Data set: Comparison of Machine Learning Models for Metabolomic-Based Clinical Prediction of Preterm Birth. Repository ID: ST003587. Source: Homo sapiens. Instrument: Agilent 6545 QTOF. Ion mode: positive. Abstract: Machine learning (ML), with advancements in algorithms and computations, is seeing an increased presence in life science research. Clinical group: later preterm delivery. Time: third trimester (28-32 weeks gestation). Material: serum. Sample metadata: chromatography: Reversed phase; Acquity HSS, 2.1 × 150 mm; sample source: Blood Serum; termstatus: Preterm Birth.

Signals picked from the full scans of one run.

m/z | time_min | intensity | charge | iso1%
245.151 | 1.26 | 7.6e2 | - | -
146.081 | 1.26 | 7.4e2 | - | -
222.132 | 1.26 | 6.5e2 | - | -
284.098 | 1.26 | 6.3e2 | - | -
152.107 | 1.26 | 6.0e2 | - | -
326.242 | 1.26 | 6.0e2 | - | -
275.072 | 1.26 | 5.7e2 | - | -
240.122 | 1.26 | 5.6e2 | - | -
170.117 | 1.26 | 5.6e2 | - | -
175.113 | 1.26 | 5.4e2 | - | -
179.117 | 1.26 | 5.3e2 | - | -
98.059 | 1.26 | 5.2e2 | - | -
194.619 | 1.26 | 5.1e2 | - | -
319.097 | 1.26 | 4.8e2 | - | -
205.030 | 1.26 | 4.8e2 | - | -
233.981 | 1.26 | 4.7e2 | - | -
268.959 | 1.26 | 4.5e2 | - | -
310.221 | 1.26 | 4.5e2 | - | -
178.106 | 1.26 | 4.3e2 | - | -
160.107 | 1.26 | 1.5e3 | - | -
365.140 | 1.26 | 9.6e2 | - | -
170.091 | 1.26 | 9.3e2 | - | -
124.507 | 1.26 | 8.2e2 | - | -
273.093 | 1.26 | 7.7e2 | - | -
170.080 | 1.26 | 7.6e2 | - | -
89.070 | 1.26 | 7.1e2 | - | -
327.189 | 1.26 | 6.9e2 | - | -
269.184 | 1.26 | 6.8e2 | - | -
252.987 | 1.26 | 6.3e2 | - | -
217.154 | 1.26 | 6.2e2 | - | -
297.012 | 1.26 | 5.6e2 | - | -
225.123 | 1.26 | 5.5e2 | - | -
228.047 | 1.26 | 5.2e2 | - | -
226.045 | 1.26 | 4.7e2 | - | -
115.075 | 1.26 | 4.6e2 | - | -
128.106 | 1.26 | 4.3e2 | - | -
200.089 | 1.27 | 2.9e3 | - | -
159.063 | 1.27 | 1.8e3 | - | -
233.099 | 1.27 | 1.5e3 | - | -
275.109 | 1.27 | 1.4e3 | - | -
184.058 | 1.27 | 1.3e3 | - | -
305.119 | 1.27 | 1.3e3 | - | -
244.080 | 1.27 | 1.0e3 | - | -
209.089 | 1.27 | 9.3e2 | - | -
110.974 | 1.27 | 7.3e2 | - | -
303.030 | 1.27 | 7.1e2 | - | -
323.028 | 1.27 | 7.0e2 | - | -
315.001 | 1.27 | 6.2e2 | - | -
145.021 | 1.27 | 6.1e2 | - | -
164.107 | 1.27 | 5.7e2 | - | -
260.043 | 1.27 | 5.6e2 | - | -
143.032 | 1.27 | 1.2e3 | - | -
176.029 | 1.27 | 1.0e3 | - | -
226.068 | 1.27 | 8.2e2 | - | -
259.078 | 1.27 | 8.0e2 | - | -
168.063 | 1.27 | 8.0e2 | - | -
162.017 | 1.27 | 7.2e2 | - | -
185.041 | 1.27 | 5.8e2 | - | -
203.088 | 1.28 | 2.7e3 | - | -
150.018 | 1.28 | 2.2e3 | - | -
201.073 | 1.28 | 1.8e3 | - | -
174.991 | 1.28 | 1.8e3 | - | -
167.079 | 1.28 | 8.6e2 | - | -
130.526 | 1.28 | 5.1e2 | - | -
176.549 | 1.28 | 5.1e2 | - | -
185.984 | 1.28 | 4.9e2 | - | -
207.044 | 1.28 | 4.4e2 | - | -
227.011 | 1.28 | 4.3e2 | - | -
186.074 | 1.28 | 1.3e3 | - | -
242.100 | 1.28 | 9.2e2 | - | -
172.040 | 1.28 | 8.4e2 | - | -
119.036 | 1.28 | 6.1e2 | - | -
210.073 | 1.28 | 5.4e2 | - | -
170.012 | 1.29 | 1.1e3 | - | -
240.999 | 1.29 | 7.4e2 | - | -
219.016 | 1.29 | 9.7e2 | - | -
172.060 | 1.29 | 9.5e2 | - | -
333.045 | 1.29 | 5.5e2 | - | -
174.013 | 1.29 | 4.4e2 | - | -
212.089 | 1.30 | 1.4e3 | - | -
215.088 | 1.30 | 2.8e3 | 1 | 17
188.000 | 1.32 | 8.7e2 | - | -
193.974 | 1.32 | 5.6e2 | - | -
223.049 | 1.32 | 4.5e2 | - | -
234.999 | 1.33 | 5.7e2 | - | -
117.054 | 1.33 | 5.4e2 | - | -
244.993 | 1.34 | 1.4e3 | - | -
337.040 | 1.34 | 7.4e2 | - | -
176.066 | 1.35 | 1.5e3 | - | -
250.104 | 1.35 | 6.0e2 | - | -
262.095 | 1.36 | 7.3e2 | - | -
154.084 | 1.37 | 9.4e2 | - | -
175.047 | 1.39 | 2.4e3 | - | -
85.498 | 1.39 | 4.9e2 | - | -
162.997 | 1.40 | 6.4e2 | - | -
232.025 | 1.40 | 4.3e2 | - | -
249.027 | 1.41 | 9.4e2 | - | -
259.024 | 1.43 | 5.6e2 | - | -
163.047 | 1.44 | 1.3e3 | - | -
327.094 | 1.48 | 5.3e2 | - | -
191.023 | 1.48 | 4.5e2 | - | -
86.517 | 1.49 | 2.6e3 | - | -
235.048 | 1.49 | 6.6e2 | - | -
269.053 | 1.49 | 1.6e3 | - | -
189.007 | 1.49 | 5.9e2 | - | -
139.979 | 1.49 | 4.6e2 | - | -
149.019 | 1.50 | 2.5e3 | - | -
94.504 | 1.50 | 9.8e2 | - | -
131.929 | 1.50 | 5.6e2 | - | -
192.979 | 1.50 | 2.2e3 | - | -
286.043 | 1.50 | 7.5e2 | - | -
238.012 | 1.50 | 4.6e2 | - | -
114.025 | 1.51 | 4.4e2 | - | -
182.984 | 1.53 | 1.7e3 | - | -
170.078 | 1.53 | 5.0e2 | - | -
134.117 | 1.53 | 4.7e2 | - | -
86.060 | 1.54 | 7.8e2 | - | -
88.932 | 1.54 | 1.1e3 | - | -
97.969 | 1.54 | 1.0e3 | - | -
169.035 | 1.54 | 4.5e2 | - | -
223.049 | 1.54 | 4.3e2 | - | -
72.937 | 1.55 | 1.9e3 | - | -
108.530 | 1.55 | 4.3e2 | - | -
229.087 | 1.56 | 4.4e2 | - | -
66.004 | 1.56 | 1.7e3 | - | -
137.019 | 1.56 | 9.6e2 | - | -
109.075 | 1.56 | 7.4e2 | - | -
138.053 | 1.57 | 1.3e3 | - | -
167.079 | 1.57 | 1.0e3 | - | -
163.018 | 1.57 | 5.4e2 | - | -
128.070 | 1.58 | 1.5e3 | - | -
191.971 | 1.59 | 7.3e2 | - | -
198.989 | 1.59 | 5.8e2 | - | -
178.010 | 1.61 | 5.5e2 | - | -
183.062 | 1.62 | 4.3e2 | - | -
181.025 | 1.63 | 1.1e3 | - | -
294.153 | 1.63 | 8.8e2 | - | -
193.997 | 1.63 | 2.2e3 | - | -
200.127 | 1.63 | 7.1e2 | - | -
156.063 | 1.65 | 4.9e2 | - | -
241.067 | 1.65 | 9.0e2 | - | -
204.123 | 1.65 | 6.2e2 | - | -
185.078 | 1.66 | 1.7e3 | - | -
162.036 | 1.66 | 1.6e3 | - | -
189.006 | 1.66 | 5.4e2 | - | -
149.019 | 1.67 | 2.2e3 | - | -
233.099 | 1.67 | 7.6e2 | - | -
261.093 | 1.67 | 7.3e2 | - | -
245.099 | 1.67 | 6.1e2 | - | -
210.073 | 1.67 | 4.6e2 | - | -
146.117 | 1.69 | 7.1e2 | - | -
323.063 | 1.69 | 6.7e2 | - | -
175.060 | 1.69 | 2.2e3 | - | -
150.052 | 1.69 | 1.5e3 | - | -
275.109 | 1.69 | 9.8e2 | - | -
203.052 | 1.70 | 1.2e3 | - | -
116.012 | 1.70 | 1.0e3 | - | -
98.025 | 1.70 | 6.9e2 | - | -
237.034 | 1.70 | 1.3e3 | - | -
212.089 | 1.70 | 9.9e2 | - | -
165.063 | 1.70 | 9.1e2 | - | -
67.996 | 1.70 | 4.3e2 | - | -
203.138 | 1.71 | 3.0e3 | - | -
171.062 | 1.71 | 2.5e3 | - | -
184.058 | 1.71 | 1.2e3 | - | -
88.075 | 1.71 | 9.7e2 | - | -
179.079 | 1.71 | 5.8e2 | - | -
115.527 | 1.76 | 6.8e2 | - | -
135.101 | 1.76 | 6.7e2 | - | -
107.541 | 1.76 | 1.7e3 | - | -
189.050 | 1.77 | 1.1e3 | - | -
99.080 | 1.77 | 5.9e2 | - | -
162.072 | 1.77 | 5.4e2 | - | -
252.038 | 1.77 | 1.6e3 | - | -
87.028 | 1.77 | 1.0e3 | - | -
89.059 | 1.77 | 6.3e2 | - | -
299.107 | 1.78 | 1.0e3 | - | -
168.122 | 1.78 | 1.0e3 | - | -
130.047 | 1.78 | 5.3e2 | - | -
95.527 | 1.78 | 4.7e2 | - | -
154.075 | 1.78 | 4.6e2 | - | -
219.053 | 1.79 | 2.0e3 | - | -
97.991 | 1.79 | 8.3e2 | - | -
181.989 | 1.79 | 7.2e2 | - | -
210.988 | 1.79 | 6.5e2 | - | -
170.072 | 1.79 | 5.0e2 | - | -
277.095 | 1.79 | 4.6e2 | - | -
131.001 | 1.79 | 2.2e3 | - | -
166.017 | 1.79 | 1.2e3 | - | -
361.076 | 1.79 | 1.0e3 | - | -
155.068 | 1.79 | 9.4e2 | - | -
69.033 | 1.79 | 6.7e2 | - | -
320.025 | 1.79 | 5.3e2 | - | -
395.058 | 1.79 | 4.9e2 | - | -
293.053 | 1.79 | 4.5e2 | - | -
141.049 | 1.80 | 1.4e3 | - | -
190.045 | 1.80 | 9.1e2 | - | -
247.048 | 1.80 | 9.0e2 | - | -
269.029 | 1.80 | 8.5e2 | - | -
109.023 | 1.80 | 8.1e2 | - | -
